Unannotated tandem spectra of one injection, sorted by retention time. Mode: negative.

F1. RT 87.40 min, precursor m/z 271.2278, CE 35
#mz|Abundance
127.068|13.2
141.149|6.0
225.211|84.5
253.204|100.0

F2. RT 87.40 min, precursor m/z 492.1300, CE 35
#mz|Abundance
454.226|46.8
455.285|21.1
456.236|100.0

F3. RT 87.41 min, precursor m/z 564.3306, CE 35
#mz|Abundance
504.349|100.0
505.374|59.2

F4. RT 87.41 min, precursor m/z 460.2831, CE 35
#mz|Abundance
196.062|100.0
263.224|4.8
399.275|15.1
417.354|6.0
445.543|4.0

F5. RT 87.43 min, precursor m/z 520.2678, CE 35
#mz|Abundance
433.295|100.0

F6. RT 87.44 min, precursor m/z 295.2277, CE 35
#mz|Abundance
171.139|43.1
179.191|7.6
195.216|16.4
251.251|4.3
277.263|100.0

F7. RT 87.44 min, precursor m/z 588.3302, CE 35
#mz|Abundance
528.342|100.0
529.369|27.6

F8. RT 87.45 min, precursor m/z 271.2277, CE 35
#mz|Abundance
127.077|17.7
141.079|5.6
235.197|4.2
253.270|100.0

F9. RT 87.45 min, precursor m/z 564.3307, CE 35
#mz|Abundance
504.376|100.0
505.340|44.6

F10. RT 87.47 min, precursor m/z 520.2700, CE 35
#mz|Abundance
152.954|3.7
433.298|100.0

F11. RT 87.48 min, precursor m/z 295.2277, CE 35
#mz|Abundance
171.116|47.9
179.088|6.9
195.064|12.7
251.264|4.8
277.247|100.0

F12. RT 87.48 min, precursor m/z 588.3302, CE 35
#mz|Abundance
528.364|100.0
529.419|26.1

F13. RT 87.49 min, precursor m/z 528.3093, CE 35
#mz|Abundance
242.087|3.4
259.316|11.0
280.311|4.0
303.282|100.0
331.367|67.8

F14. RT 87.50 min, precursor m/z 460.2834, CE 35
#mz|Abundance
139.905|5.8
195.997|100.0
263.309|4.9
399.300|19.7
417.397|4.4
422.208|3.4
424.166|4.7
441.444|3.3

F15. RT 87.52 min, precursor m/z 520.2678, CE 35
#mz|Abundance
152.889|4.5
433.269|100.0

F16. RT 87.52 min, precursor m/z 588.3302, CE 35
#mz|Abundance
528.390|100.0
529.349|37.4

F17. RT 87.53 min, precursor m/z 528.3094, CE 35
#mz|Abundance
303.265|100.0
331.261|60.4
460.401|3.6

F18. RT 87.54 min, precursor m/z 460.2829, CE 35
#mz|Abundance
140.015|3.6
155.093|3.6
196.068|100.0
263.209|6.3
399.334|24.8
416.443|3.9
417.381|6.5
424.349|4.1
430.024|3.1
443.380|3.3

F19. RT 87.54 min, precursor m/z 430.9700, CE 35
#mz|Abundance
168.966|85.3
224.837|4.3
230.976|11.5
261.097|4.1
281.078|91.0
282.256|3.5
285.871|4.1
311.202|5.1
315.107|3.2
341.386|8.0
352.712|3.9
358.381|12.4
359.280|3.3
365.215|3.7
373.402|9.2
374.323|4.3
383.188|5.9
384.268|12.0
385.394|6.3
386.385|100.0
387.415|22.5
392.062|9.5
395.085|7.1
402.283|11.7
403.491|13.9
412.384|8.0
413.352|6.2
415.345|11.0

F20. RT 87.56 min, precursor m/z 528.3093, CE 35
#mz|Abundance
224.139|3.4
280.344|4.5
303.236|100.0
331.288|58.2
460.396|6.1
510.264|6.2

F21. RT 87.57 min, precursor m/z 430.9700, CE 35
#mz|Abundance
168.984|58.8
187.141|5.1
219.966|6.2
232.026|4.7
273.836|5.7
281.105|54.9
322.400|5.8
334.380|4.8
339.366|19.5
340.395|9.3
341.237|16.4
342.253|7.8
358.211|26.8
363.142|23.9
372.410|7.7
377.171|7.9
385.038|7.5
386.264|100.0
387.376|49.9
392.343|7.2
394.104|12.3
395.317|14.2
402.091|32.7
403.318|7.1
412.335|27.4
413.255|28.8
415.188|15.1
416.357|14.4

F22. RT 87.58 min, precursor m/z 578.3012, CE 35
#mz|Abundance
528.394|100.0
542.444|7.2

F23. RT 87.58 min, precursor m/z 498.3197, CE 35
#mz|Abundance
438.467|100.0

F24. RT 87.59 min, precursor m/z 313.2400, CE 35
#mz|Abundance
154.854|4.7
171.098|14.3
197.228|21.9
199.150|10.5
239.276|5.9
241.181|3.9
249.276|5.6
253.234|13.9
267.292|11.5
269.092|15.9
277.313|9.9
285.091|4.7
293.331|10.0
294.061|3.3
295.368|100.0
297.317|5.8

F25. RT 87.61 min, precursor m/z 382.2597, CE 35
#mz|Abundance
127.977|27.4
253.264|100.0
338.345|44.0
346.235|3.3
364.338|73.4

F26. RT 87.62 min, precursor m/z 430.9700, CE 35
#mz|Abundance
169.005|89.1
172.999|10.2
204.984|3.5
231.130|6.3
243.039|4.5
281.106|62.0
324.368|3.5
328.228|4.8
330.060|4.2
331.072|3.1
339.656|10.3
358.250|8.5
363.413|4.1
368.300|7.0
369.237|3.8
370.304|4.1
373.138|4.9
377.144|3.1
386.312|100.0
387.343|38.0
394.241|12.5
397.200|5.5
399.174|3.5
400.222|4.0
402.330|54.4
403.273|9.1
412.502|20.7
413.489|14.6

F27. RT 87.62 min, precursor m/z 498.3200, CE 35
#mz|Abundance
438.370|100.0

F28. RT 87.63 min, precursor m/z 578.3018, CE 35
#mz|Abundance
528.411|100.0
534.392|3.2
542.181|11.2

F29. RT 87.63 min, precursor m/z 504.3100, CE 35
#mz|Abundance
242.119|4.0
279.235|100.0
468.175|24.1
469.323|4.5

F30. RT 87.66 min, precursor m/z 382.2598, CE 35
#mz|Abundance
127.953|40.2
253.264|100.0
338.276|46.3
364.311|92.3

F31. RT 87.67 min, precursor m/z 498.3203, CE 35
#mz|Abundance
438.390|100.0
480.044|3.4

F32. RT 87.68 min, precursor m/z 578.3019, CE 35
#mz|Abundance
482.042|3.6
528.362|100.0
542.023|7.9

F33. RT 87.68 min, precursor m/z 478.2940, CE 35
#mz|Abundance
253.287|3.0
281.284|100.0

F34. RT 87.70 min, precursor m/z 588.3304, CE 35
#mz|Abundance
528.403|100.0

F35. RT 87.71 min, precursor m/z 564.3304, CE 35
#mz|Abundance
504.304|100.0

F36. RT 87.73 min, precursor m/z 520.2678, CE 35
#mz|Abundance
152.982|7.0
433.283|100.0
434.310|85.6
467.234|7.4
485.081|5.3
502.398|5.2
503.410|3.9

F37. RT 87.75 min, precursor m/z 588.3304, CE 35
#mz|Abundance
528.334|100.0

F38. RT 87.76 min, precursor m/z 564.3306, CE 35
#mz|Abundance
279.364|3.6
504.326|100.0

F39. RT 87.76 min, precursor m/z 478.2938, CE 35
#mz|Abundance
281.289|100.0

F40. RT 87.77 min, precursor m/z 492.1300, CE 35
#mz|Abundance
454.220|48.0
455.290|28.6
456.248|100.0
457.196|3.7

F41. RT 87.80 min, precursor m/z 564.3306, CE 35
#mz|Abundance
504.317|100.0

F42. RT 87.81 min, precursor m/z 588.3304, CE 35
#mz|Abundance
528.424|100.0

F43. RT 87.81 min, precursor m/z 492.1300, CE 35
#mz|Abundance
454.214|48.7
455.339|17.5
456.312|100.0
457.283|3.3

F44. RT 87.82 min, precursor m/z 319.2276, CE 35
#mz|Abundance
113.041|4.3
175.039|24.5
183.134|6.5
193.011|3.5
205.084|5.2
219.107|34.4
221.175|4.9
245.118|4.9
273.289|5.2
275.329|13.8
283.303|6.8
301.322|100.0

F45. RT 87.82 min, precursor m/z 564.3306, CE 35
#mz|Abundance
504.362|100.0
505.304|65.5

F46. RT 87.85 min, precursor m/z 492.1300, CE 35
#mz|Abundance
454.170|45.6
455.278|23.2
456.305|100.0

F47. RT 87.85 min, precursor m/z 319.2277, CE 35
#mz|Abundance
175.220|16.1
183.106|5.1
203.139|3.3
205.176|5.3
219.182|37.5
245.205|4.4
257.239|28.0
275.279|13.0
283.191|3.9
301.314|100.0

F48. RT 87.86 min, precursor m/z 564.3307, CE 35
#mz|Abundance
462.391|5.5
504.375|100.0
505.360|73.1

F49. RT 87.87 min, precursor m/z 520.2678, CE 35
#mz|Abundance
153.062|3.9
415.234|4.1
416.321|3.0
433.248|100.0
434.341|86.9
467.345|7.3
477.379|4.2
485.300|10.4
502.314|4.4
503.433|6.3

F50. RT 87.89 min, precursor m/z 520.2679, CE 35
#mz|Abundance
152.919|5.2
433.299|100.0
482.236|3.6
484.107|6.7

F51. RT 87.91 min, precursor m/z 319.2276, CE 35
#mz|Abundance
175.218|14.6
203.139|3.2
205.120|5.0
207.196|3.0
219.148|26.8
257.309|25.5
273.320|5.0
275.221|15.9
283.065|3.9
301.320|100.0

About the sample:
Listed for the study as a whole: food metagenome, blank sample
MS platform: LTQ-FT (Thermo Fisher Scientific)
Sample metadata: organism: food metagenome; food: Pork sausage Vienna
Data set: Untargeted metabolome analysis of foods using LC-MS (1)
